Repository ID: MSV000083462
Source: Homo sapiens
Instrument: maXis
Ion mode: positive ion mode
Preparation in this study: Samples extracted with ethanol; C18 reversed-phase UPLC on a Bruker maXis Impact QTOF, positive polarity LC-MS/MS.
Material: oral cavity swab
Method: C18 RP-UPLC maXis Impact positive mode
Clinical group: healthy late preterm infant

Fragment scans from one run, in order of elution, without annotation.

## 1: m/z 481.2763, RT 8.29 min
data = [(481.2759, 100), (479.2625, 75), (423.1977, 28), (479.3305, 14), (367.1400, 11), (425.2099, 7), (424.1986, 6), (156.1034, 6), (368.1373, 5)]

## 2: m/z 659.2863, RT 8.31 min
data = [(659.2877, 100), (657.4543, 13), (583.2449, 3), (639.3105, 3), (582.2427, 1), (601.2924, 1), (656.4468, 1), (391.1624, 1), (581.2438, 1), (638.3145, 1), (153.0923, 1), (526.1828, 1), (335.1816, 1)]

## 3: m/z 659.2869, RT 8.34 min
data = [(659.2869, 100), (657.4561, 32), (656.4661, 5), (657.3376, 4), (337.1111, 4), (656.4011, 3), (317.1686, 3), (496.4388, 3), (583.2518, 2), (365.1318, 2), (133.0869, 2)]

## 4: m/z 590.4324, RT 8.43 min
data = [(587.4122, 100), (411.3622, 57), (588.4150, 47), (412.3658, 16), (117.0919, 13), (87.0461, 10), (175.1292, 9), (587.3054, 8), (157.1224, 8), (99.0818, 8), (108.0875, 7), (180.9912, 7), (162.9781, 7), (587.8968, 7), (79.0690, 6), (251.0557, 6), (125.0957, 5), (233.1776, 4), (325.1294, 4), (81.0716, 4), (143.0362, 4), (137.1015, 4), (133.0862, 4), (413.3768, 4), (262.9993, 4), (99.0052, 4), (411.2495, 4), (119.0858, 3)]

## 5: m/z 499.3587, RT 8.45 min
data = [(499.3601, 100), (497.3717, 10), (496.5691, 6), (109.1003, 2), (496.3494, 2), (415.3155, 2), (497.5703, 2), (261.1111, 2), (453.3358, 2)]

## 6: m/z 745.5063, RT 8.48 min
data = [(745.5063, 100), (309.2784, 4), (184.0747, 3), (310.2823, 3), (743.5054, 3), (742.4914, 2), (337.1091, 1), (605.5568, 1), (429.3779, 1), (385.2723, 1), (183.2123, 1), (154.9933, 1), (365.1354, 1), (177.1114, 1), (227.1291, 1), (311.2814, 1), (431.2815, 1)]

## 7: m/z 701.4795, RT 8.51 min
data = [(701.4786, 100), (184.0735, 4), (699.4745, 4), (365.1379, 3), (310.2800, 2), (339.2874, 2), (133.0868, 1), (337.1028, 1), (698.4735, 1), (311.2853, 1), (309.2748, 1), (163.0749, 1), (365.0493, 1), (699.3802, 1), (698.4123, 1), (697.9701, 1), (467.2004, 1)]

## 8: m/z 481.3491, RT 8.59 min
data = [(481.3503, 100), (479.3374, 4), (478.3386, 4), (125.0959, 4), (239.2369, 2), (97.1031, 2), (83.0870, 2), (107.0856, 2), (227.1266, 2), (109.0985, 1)]

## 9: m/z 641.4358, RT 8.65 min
data = [(641.4344, 100), (325.1975, 10), (337.1032, 9), (639.4344, 3), (175.1340, 3), (305.1559, 3), (389.2505, 3), (117.0900, 3), (303.1399, 2), (447.2945, 2), (563.3754, 2), (638.4305, 2), (505.3304, 2), (157.1245, 2), (621.4160, 1), (157.1017, 1), (338.1095, 1), (233.1743, 1), (109.1003, 1), (149.0607, 1), (326.1940, 1), (81.0308, 1), (317.1637, 1), (638.5154, 1), (133.0858, 1), (163.0738, 1), (331.2036, 1), (529.3572, 1)]

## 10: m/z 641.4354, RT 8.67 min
data = [(641.4354, 100), (325.1994, 14), (337.1031, 11), (305.1596, 6), (639.4486, 5), (639.4148, 4), (447.2912, 4), (505.3340, 3), (303.1415, 3), (638.4273, 3), (175.1343, 3), (483.3673, 2), (95.0852, 2), (115.0763, 2), (233.1742, 2), (638.3915, 2), (338.1008, 2), (297.2829, 2), (157.1261, 2), (389.2456, 2), (133.0893, 1), (177.1143, 1), (622.4246, 1), (149.0585, 1), (227.1252, 1), (331.2085, 1), (423.3623, 1), (117.0921, 1)]

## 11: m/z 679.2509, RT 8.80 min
data = [(365.1358, 100), (337.1040, 47), (366.1387, 20), (338.1071, 13), (677.4633, 4), (367.1414, 2), (676.4443, 2)]

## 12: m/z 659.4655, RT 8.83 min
data = [(117.0916, 100), (657.4882, 61), (389.2517, 53), (447.2924, 51), (175.1333, 43), (563.3776, 38), (621.4220, 37), (505.3347, 37), (659.4628, 25), (115.0762, 23), (157.1224, 23), (233.1749, 23), (313.1955, 22), (331.2111, 22), (506.3376, 17), (564.3791, 17), (186.1245, 17), (255.1560, 16), (390.2545, 15), (448.2958, 15), (305.1541, 15), (99.0812, 14), (291.2190, 13), (157.1047, 13), (561.3626, 12), (622.4216, 12), (184.0728, 11), (371.2401, 11)]

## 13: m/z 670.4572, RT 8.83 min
data = [(670.4556, 100), (667.5077, 6), (407.2043, 5), (117.0922, 3), (389.2522, 3), (447.2910, 3), (668.5066, 2), (325.1969, 2), (563.3741, 2), (365.1361, 2), (175.1314, 2), (505.3344, 2), (621.4151, 2), (186.1243, 1), (157.1035, 1), (622.4246, 1), (115.0765, 1), (408.2036, 1), (668.4016, 1), (278.9912, 1), (331.2072, 1), (233.1734, 1), (617.3024, 1), (99.0810, 1), (390.2553, 1), (448.2905, 1), (291.2154, 1), (313.1999, 1)]

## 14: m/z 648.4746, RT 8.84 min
data = [(337.1046, 100), (184.0729, 15), (338.1072, 12), (264.2676, 6), (265.2713, 6), (117.0921, 5), (108.0868, 5), (278.9892, 4), (645.4874, 4), (157.1214, 4), (87.0449, 3), (99.0812, 3), (175.1330, 3), (115.0755, 2)]

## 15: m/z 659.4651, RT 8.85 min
data = [(657.4908, 100), (175.1329, 68), (447.2930, 66), (117.0914, 65), (389.2505, 56), (505.3331, 40), (563.3760, 35), (621.4199, 34), (157.1026, 32), (233.1722, 23), (305.1567, 22), (331.2076, 21), (184.0717, 20), (255.1560, 19), (506.3336, 19), (87.0461, 17), (313.1957, 17), (448.2932, 16), (622.4167, 16), (390.2493, 13), (186.1226, 13), (656.4831, 13), (561.3636, 11), (99.0811, 11), (429.2816, 11), (503.3204, 11), (115.0752, 10), (197.1144, 9)]

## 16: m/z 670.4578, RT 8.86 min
data = [(670.4564, 100), (407.2041, 8), (667.5092, 5), (117.0927, 4), (447.2941, 4), (505.3354, 3), (389.2471, 3), (365.1369, 3), (668.5222, 2), (621.4159, 2), (617.3054, 2), (325.1976, 2), (563.3808, 2), (175.1346, 2), (157.1026, 2), (668.4557, 1), (543.2381, 1), (408.2065, 1), (233.1752, 1), (564.3825, 1), (667.3807, 1), (278.9978, 1), (186.1219, 1), (115.0760, 1), (387.2292, 1), (331.2077, 1), (487.1641, 1), (244.1629, 1)]

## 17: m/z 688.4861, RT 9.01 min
data = [(175.1322, 100), (389.2499, 94), (117.0913, 92), (505.3320, 73), (447.2898, 72), (679.4592, 54), (621.4189, 49), (563.3757, 46), (233.1747, 44), (157.1211, 39), (331.2081, 37), (313.1961, 34), (685.4954, 33), (688.4928, 32), (115.0770, 30), (99.0813, 29), (503.3271, 25), (87.0468, 25), (448.2965, 24), (209.0788, 23), (686.4529, 23), (506.3318, 23), (227.1253, 21), (390.2526, 21), (108.0878, 21), (371.2382, 20), (255.1573, 19), (186.1239, 17)]

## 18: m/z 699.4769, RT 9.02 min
data = [(699.4767, 100), (184.0725, 26), (447.2907, 4), (389.2486, 4), (117.0905, 3), (505.3344, 3), (697.4639, 3), (175.1320, 3), (233.1758, 3), (679.4622, 2), (696.4675, 2), (621.4175, 2), (563.3757, 2), (157.1210, 2), (697.5150, 2), (331.2086, 2), (186.1245, 1), (157.1046, 1), (291.2111, 1), (313.1967, 1), (622.4293, 1), (506.3322, 1), (311.2958, 1), (564.3797, 1), (429.2811, 1), (448.2924, 1), (390.2494, 1), (401.2264, 1)]

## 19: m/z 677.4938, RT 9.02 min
data = [(365.1344, 100), (337.1036, 52), (366.1389, 20), (338.1067, 9), (117.0916, 7), (175.1336, 6), (87.0454, 5), (675.4531, 5), (99.0808, 4), (108.0864, 4), (157.1234, 4), (115.0752, 3), (674.4503, 3), (233.1749, 3), (137.1052, 2)]

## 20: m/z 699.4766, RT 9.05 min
data = [(699.4766, 100), (184.0722, 19), (117.0910, 4), (447.2913, 4), (389.2507, 3), (175.1329, 3), (505.3333, 3), (696.4718, 2), (621.4222, 2), (697.4738, 2), (679.4612, 2), (563.3737, 2), (186.1229, 2), (233.1741, 1), (349.1844, 1), (99.0828, 1), (313.2001, 1), (115.0756, 1), (401.2291, 1), (157.1066, 1), (331.2076, 1), (564.3793, 1), (371.2436, 1), (506.3400, 1), (448.2960, 1), (215.1434, 1), (680.4602, 1), (339.2898, 1)]

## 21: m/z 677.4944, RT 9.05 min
data = [(365.1348, 100), (337.1033, 47), (366.1379, 20), (117.0907, 10), (175.1328, 7), (338.1089, 7), (87.0457, 6), (108.0862, 6), (675.4545, 5), (99.0816, 5), (157.1220, 4), (115.0755, 4), (137.1064, 4), (674.4729, 4), (233.1738, 3)]

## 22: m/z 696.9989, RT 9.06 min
data = [(693.4538, 100), (694.4577, 76), (695.4631, 31), (505.3427, 24), (389.2510, 13), (447.2881, 13), (117.0906, 12), (175.1321, 12), (437.2109, 10), (211.0941, 10), (157.1233, 9), (621.4144, 8), (563.3748, 8), (679.4553, 7), (506.3516, 7), (157.1021, 6), (215.1466, 6), (233.1731, 6), (115.0752, 6), (186.1239, 5), (227.1271, 4), (438.2166, 4), (313.1921, 4), (448.2982, 3), (507.3642, 3), (390.2555, 3), (483.3622, 3), (503.3183, 3)]

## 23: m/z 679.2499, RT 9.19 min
data = [(365.1350, 100), (337.1035, 49), (366.1387, 24), (338.1055, 9), (677.4628, 3), (367.1415, 3)]

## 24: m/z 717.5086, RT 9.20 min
data = [(117.0917, 100), (447.2924, 83), (175.1329, 77), (389.2491, 75), (505.3329, 65), (563.3735, 63), (715.5286, 58), (621.4183, 56), (233.1731, 52), (438.2876, 36), (496.3325, 36), (679.4606, 36), (313.1979, 33), (115.0755, 33), (157.1044, 32), (186.1235, 32), (409.2698, 30), (467.3093, 27), (157.1201, 25), (331.2094, 25), (506.3346, 25), (371.2399, 25), (680.4585, 24), (448.2987, 24), (525.3499, 24), (380.2444, 24), (564.3780, 22), (575.4978, 19)]

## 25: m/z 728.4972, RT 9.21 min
data = [(728.4974, 100), (725.8324, 17), (725.4943, 15), (726.1677, 14), (726.4993, 7), (724.9656, 6), (447.2912, 5), (184.0733, 4), (175.1330, 4), (563.3812, 3), (505.3332, 3), (726.8350, 3), (117.0919, 3), (389.2477, 3), (621.4144, 3), (157.1023, 3), (186.1238, 2), (725.9781, 2), (679.4580, 2), (313.1978, 2), (680.4608, 1), (215.1458, 1), (622.4231, 1), (233.1728, 1), (331.2037, 1), (362.2701, 1), (564.3700, 1), (371.2396, 1)]

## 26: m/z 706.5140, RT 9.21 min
data = [(365.1340, 100), (184.0729, 70), (117.0908, 40), (175.1324, 37), (702.9539, 23), (108.0855, 21), (115.0760, 18), (366.1368, 18), (87.0452, 18), (157.1223, 18), (703.4530, 15), (99.0818, 14), (651.3357, 13), (233.1736, 12), (703.5245, 11), (137.1062, 10), (166.1278, 9), (577.2629, 7), (295.0067, 7), (652.3429, 6), (704.4734, 6), (703.9565, 6), (367.1391, 4), (505.3342, 4), (521.1970, 4), (97.0656, 4), (176.1356, 4), (185.0758, 4)]

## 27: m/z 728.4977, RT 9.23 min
data = [(728.4985, 100), (725.8303, 14), (725.4962, 11), (726.1656, 9), (505.3331, 4), (447.2899, 4), (726.5007, 4), (563.3755, 4), (389.2503, 3), (117.0910, 3), (184.0728, 3), (679.4587, 3), (175.1313, 2), (621.4187, 2), (157.1026, 2), (331.2119, 2), (724.9627, 2), (233.1737, 2), (726.8320, 2), (157.1237, 1), (186.1232, 1), (313.1988, 1), (506.3373, 1), (361.2748, 1), (390.2553, 1), (564.3763, 1), (680.4655, 1), (255.1568, 1)]

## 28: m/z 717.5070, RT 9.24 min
data = [(117.0909, 100), (389.2493, 88), (447.2898, 82), (505.3328, 81), (175.1324, 71), (563.3751, 67), (621.4174, 56), (679.4584, 54), (157.1047, 40), (233.1738, 38), (313.1976, 36), (115.0758, 34), (157.1203, 31), (331.2083, 30), (715.5350, 26), (467.3082, 25), (680.4615, 24), (409.2676, 24), (448.2955, 24), (186.1236, 22), (99.0810, 22), (371.2398, 21), (438.2877, 21), (108.0871, 20), (506.3346, 18), (380.2451, 16), (445.2794, 16), (429.2805, 16)]

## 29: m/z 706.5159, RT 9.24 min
data = [(365.1353, 100), (184.0724, 58), (117.0910, 46), (175.1333, 31), (108.0864, 28), (115.0758, 21), (366.1384, 20), (157.1215, 18), (233.1735, 16), (137.1061, 16), (87.0451, 16), (99.0818, 14), (702.9516, 12), (703.4545, 11), (166.1273, 8), (703.5090, 8), (704.5342, 5), (703.9595, 5), (185.0778, 4), (195.1477, 4), (367.2703, 4), (704.4753, 4), (79.0656, 4), (291.2138, 4), (173.1178, 3), (101.0977, 3), (251.1885, 3), (425.3088, 3)]

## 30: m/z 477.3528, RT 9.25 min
data = [(477.3542, 100), (475.3816, 1)]

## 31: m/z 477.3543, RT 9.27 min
data = [(477.3546, 100), (306.1320, 2), (262.2561, 2), (362.1902, 2), (361.1925, 2), (475.3583, 1), (79.0559, 1), (305.1271, 1), (419.2622, 1)]

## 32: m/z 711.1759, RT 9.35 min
data = [(709.4133, 100), (365.1363, 42), (366.1390, 33), (108.0855, 32), (117.0910, 27), (87.0448, 23), (115.0763, 21), (708.4712, 20), (708.4042, 20), (175.1329, 18), (505.3305, 16), (707.4736, 16), (233.1733, 15), (157.1221, 14), (137.1076, 12), (166.1282, 11), (563.3754, 10), (653.3499, 9), (227.1270, 9), (707.3920, 9), (447.2994, 9), (186.1228, 9), (621.4199, 9), (679.4591, 8), (99.0806, 8), (389.2523, 8), (195.1470, 7), (579.2687, 6)]

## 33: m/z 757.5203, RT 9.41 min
data = [(757.5193, 100), (184.0728, 18), (505.3321, 5), (389.2510, 5), (447.2931, 5), (621.4182, 4), (117.0916, 4), (563.3761, 4), (755.5620, 3), (175.1328, 3), (679.4592, 3), (737.4987, 3), (157.1040, 2), (186.1236, 2), (313.1975, 2), (233.1735, 2), (331.2074, 2), (506.3362, 1), (390.2552, 1), (445.2319, 1), (448.2926, 1), (680.4593, 1), (564.3760, 1), (255.1560, 1), (185.0788, 1), (371.2357, 1), (215.1419, 1), (561.3603, 1)]

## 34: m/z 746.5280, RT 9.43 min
data = [(117.0917, 100), (447.2915, 90), (505.3345, 86), (175.1329, 84), (389.2493, 73), (563.3777, 63), (621.4168, 53), (679.4567, 43), (233.1740, 37), (737.5015, 36), (115.0765, 34), (186.1246, 32), (157.1038, 30), (157.1212, 30), (313.1984, 27), (331.2086, 25), (99.0815, 24), (448.2981, 24), (184.0722, 21), (564.3750, 20), (680.4583, 19), (506.3373, 18), (622.4228, 17), (371.2385, 16), (108.0864, 15), (429.2838, 15), (738.5018, 13), (390.2550, 13)]

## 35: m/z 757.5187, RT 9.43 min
data = [(757.5194, 100), (184.0724, 10), (447.2933, 5), (505.3349, 5), (117.0918, 4), (389.2500, 4), (186.1245, 4), (563.3724, 4), (175.1325, 3), (621.4166, 3), (755.5585, 2), (157.1044, 2), (679.4572, 2), (157.1222, 2), (737.4974, 2), (313.1973, 2), (506.3387, 1), (564.3760, 1), (331.2079, 1), (215.1460, 1), (233.1765, 1), (738.5052, 1), (754.5283, 1), (445.2782, 1), (680.4622, 1), (622.4224, 1), (115.0763, 1), (448.2938, 1)]

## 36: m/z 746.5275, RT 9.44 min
data = [(117.0917, 100), (447.2921, 85), (505.3323, 75), (389.2494, 73), (175.1324, 69), (563.3761, 55), (621.4166, 54), (679.4595, 40), (233.1724, 38), (157.1041, 35), (737.4990, 33), (157.1205, 32), (115.0755, 30), (331.2068, 26), (313.1966, 26), (186.1241, 23), (448.2957, 23), (99.0812, 22), (564.3773, 19), (680.4588, 18), (371.2377, 17), (108.0863, 17), (622.4202, 17), (506.3366, 15), (184.0733, 14), (390.2535, 14), (87.0449, 12), (291.2171, 12)]

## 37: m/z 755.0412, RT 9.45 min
data = [(447.2906, 100), (117.0911, 92), (563.3746, 89), (389.2498, 87), (175.1323, 79), (505.3329, 79), (184.0732, 67), (621.4184, 67), (679.4608, 62), (233.1721, 51), (186.1236, 50), (157.1027, 46), (737.4977, 42), (115.0768, 35), (157.1226, 33), (215.1449, 31), (506.3351, 28), (331.2097, 27), (622.4186, 27), (448.2943, 27), (680.4568, 26), (99.0818, 25), (313.1965, 24), (564.3762, 23), (738.5093, 19), (445.2687, 19), (291.2182, 19), (561.3583, 18)]

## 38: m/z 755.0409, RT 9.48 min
data = [(505.3354, 100), (389.2486, 97), (447.2917, 96), (117.0907, 91), (184.0730, 80), (175.1329, 73), (563.3750, 70), (621.4182, 61), (186.1233, 58), (679.4596, 56), (157.1200, 46), (157.1055, 43), (737.5046, 37), (233.1744, 35), (115.0755, 34), (331.2090, 32), (564.3762, 27), (313.1981, 26), (448.2986, 25), (622.4211, 25), (738.5063, 24), (390.2544, 24), (99.0814, 23), (506.3381, 22), (753.4932, 20), (751.5150, 20), (503.3157, 18), (561.3605, 18)]

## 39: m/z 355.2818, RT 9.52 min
data = [(355.2803, 100), (184.0709, 8), (338.3452, 5)]

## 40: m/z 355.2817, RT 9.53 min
data = [(355.2822, 100), (300.2872, 8)]

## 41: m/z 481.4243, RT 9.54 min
data = [(245.2260, 100), (133.1031, 72), (479.3561, 70), (481.4283, 63), (111.1183, 58), (151.1108, 57), (161.1301, 54), (149.1309, 53), (109.1033, 51), (163.0758, 51), (147.1151, 51), (95.0851, 47), (139.1129, 47), (478.3504, 45), (97.1018, 44), (105.0726, 43)]

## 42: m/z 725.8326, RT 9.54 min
data = [(725.8336, 100), (361.2719, 19), (438.2864, 9), (467.3099, 7), (496.3299, 7), (409.2651, 7), (117.0916, 7), (175.1318, 7), (380.2471, 7), (679.4592, 6), (447.2910, 6), (364.2614, 6), (505.3360, 6), (621.4173, 6), (563.3721, 5), (389.2444, 5), (583.3931, 5), (362.2758, 5), (496.8341, 4), (723.5321, 4), (157.1029, 4), (722.4932, 4), (438.7940, 4), (723.4961, 4), (215.1463, 4), (554.3738, 4), (99.0808, 3), (351.2205, 3)]

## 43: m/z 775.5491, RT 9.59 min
data = [(117.0912, 100), (175.1325, 65), (447.2915, 65), (505.3354, 61), (563.3763, 53), (389.2497, 46), (621.4159, 41), (233.1732, 39), (679.4585, 37), (184.0734, 32), (157.1217, 28), (680.4656, 28), (737.5079, 24), (331.2103, 24), (157.1046, 23), (564.3794, 21), (99.0821, 20), (186.1222, 20), (115.0762, 19), (313.2000, 18), (622.4243, 16), (291.2162, 16), (448.2949, 15), (738.5070, 13), (87.0447, 12), (506.3406, 12), (215.1431, 12), (108.0871, 12)]

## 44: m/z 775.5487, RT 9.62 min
data = [(117.0915, 100), (447.2919, 97), (175.1329, 86), (505.3342, 77), (389.2505, 66), (563.3757, 66), (621.4171, 64), (679.4585, 46), (737.5037, 43), (233.1747, 41), (99.0817, 38), (157.1223, 36), (564.3798, 35), (157.1036, 35), (115.0749, 34), (331.2086, 31), (186.1233, 31), (184.0727, 29), (506.3348, 25), (680.4669, 24), (313.1973, 23), (371.2420, 22), (622.4238, 20), (448.2957, 20), (445.2785, 18), (81.0321, 18), (390.2555, 16), (108.0869, 16)]

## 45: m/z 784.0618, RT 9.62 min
data = [(184.0735, 100), (505.3333, 66), (389.2495, 61), (563.3755, 60), (447.2929, 60), (117.0911, 50), (175.1324, 49), (621.4185, 49), (679.4548, 43), (186.1229, 36), (233.1749, 34), (737.5011, 33), (157.1046, 23), (157.1203, 20), (622.4252, 20), (680.4662, 19), (291.2166, 19), (331.2090, 19), (215.1444, 18), (99.0815, 17), (115.0767, 16), (313.1987, 16), (448.2969, 14), (244.1652, 12), (564.3726, 12), (371.2380, 12), (738.5050, 12), (506.3350, 11)]

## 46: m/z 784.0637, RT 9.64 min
data = [(184.0729, 100), (505.3329, 84), (447.2921, 80), (117.0914, 77), (563.3756, 76), (175.1325, 65), (389.2500, 59), (621.4177, 58), (679.4589, 54), (186.1240, 52), (233.1742, 44), (737.5031, 43), (622.4197, 29), (157.1037, 28), (313.1986, 28), (157.1208, 24), (448.2959, 22), (371.2381, 22), (215.1455, 22), (506.3369, 19), (115.0751, 19), (331.2080, 19), (680.4608, 17), (390.2532, 17), (564.3779, 16), (291.2158, 16), (99.0803, 15), (503.3173, 15)]

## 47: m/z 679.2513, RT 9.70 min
data = [(365.1349, 100), (337.1032, 46), (366.1389, 22), (338.1076, 8), (367.1414, 3), (677.4692, 3), (184.0728, 3)]

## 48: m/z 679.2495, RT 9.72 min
data = [(365.1356, 100), (337.1042, 45), (366.1383, 21), (338.1058, 6), (367.1395, 3), (677.4738, 3), (184.0731, 2)]

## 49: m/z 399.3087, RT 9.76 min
data = [(399.3075, 100), (396.4557, 18), (397.4591, 10), (115.9650, 4), (81.0721, 3), (397.3426, 3), (133.9751, 3)]

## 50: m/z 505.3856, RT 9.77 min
data = [(505.3860, 100), (503.3592, 2)]

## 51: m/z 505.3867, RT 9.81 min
data = [(505.3854, 100), (262.2542, 6), (503.3385, 3), (502.3875, 2), (95.0858, 2), (280.2537, 2), (503.3935, 2)]
